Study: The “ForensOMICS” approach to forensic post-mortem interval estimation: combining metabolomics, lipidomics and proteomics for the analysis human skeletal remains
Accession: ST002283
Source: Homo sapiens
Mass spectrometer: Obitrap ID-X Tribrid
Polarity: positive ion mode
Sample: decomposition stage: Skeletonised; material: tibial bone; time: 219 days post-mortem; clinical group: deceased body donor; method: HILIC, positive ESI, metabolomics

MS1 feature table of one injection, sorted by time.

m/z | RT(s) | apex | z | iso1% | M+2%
489.8148 | 236 | 3.7e4 | - | - | -
152.1064 | 236 | 9.2e4 | - | - | -
568.4767 | 236 | 7.8e4 | - | - | -
421.1687 | 236 | 7.5e4 | - | - | -
191.1173 | 236 | 7.2e4 | - | - | -
137.1068 | 236 | 6.1e4 | - | - | -
182.0805 | 236 | 5.2e4 | - | - | -
284.1232 | 236 | 3.9e4 | - | - | -
393.2091 | 236 | 3.7e4 | - | - | -
244.1284 | 236 | 3.7e4 | - | - | -
173.4618 | 237 | 1.8e5 | - | - | -
160.0962 | 237 | 9.6e4 | - | - | -
305.1562 | 237 | 8.5e4 | - | - | -
222.0842 | 237 | 7.6e4 | - | - | -
349.1827 | 237 | 6.9e4 | - | - | -
183.0758 | 237 | 5.5e4 | - | - | -
327.1654 | 237 | 5.4e4 | - | - | -
443.3392 | 237 | 4.6e4 | - | - | -
492.3763 | 237 | 4.6e4 | - | - | -
217.1044 | 237 | 4.3e4 | - | - | -
144.0803 | 237 | 8.6e4 | - | - | -
379.2485 | 237 | 4.1e4 | - | - | -
131.0633 | 238 | 7.9e4 | - | - | -
924.1378 | 238 | 6.9e4 | - | - | -
837.0880 | 238 | 6.5e4 | - | - | -
171.1122 | 238 | 5.6e4 | - | - | -
511.8278 | 238 | 5.2e4 | - | - | -
200.1388 | 238 | 4.9e4 | - | - | -
261.1301 | 238 | 4.9e4 | - | - | -
859.1014 | 238 | 4.7e4 | - | - | -
892.5384 | 238 | 4.4e4 | - | - | -
113.0705 | 238 | 4.3e4 | - | - | -
284.2060 | 238 | 4.0e4 | - | - | -
437.2350 | 238 | 3.9e4 | - | - | -
206.1169 | 238 | 3.9e4 | - | - | -
138.0657 | 238 | 1.8e5 | - | - | -
140.0523 | 238 | 1.7e5 | - | - | -
199.1435 | 238 | 1.2e5 | - | - | -
230.1744 | 238 | 8.4e4 | - | - | -
143.1174 | 238 | 8.2e4 | - | - | -
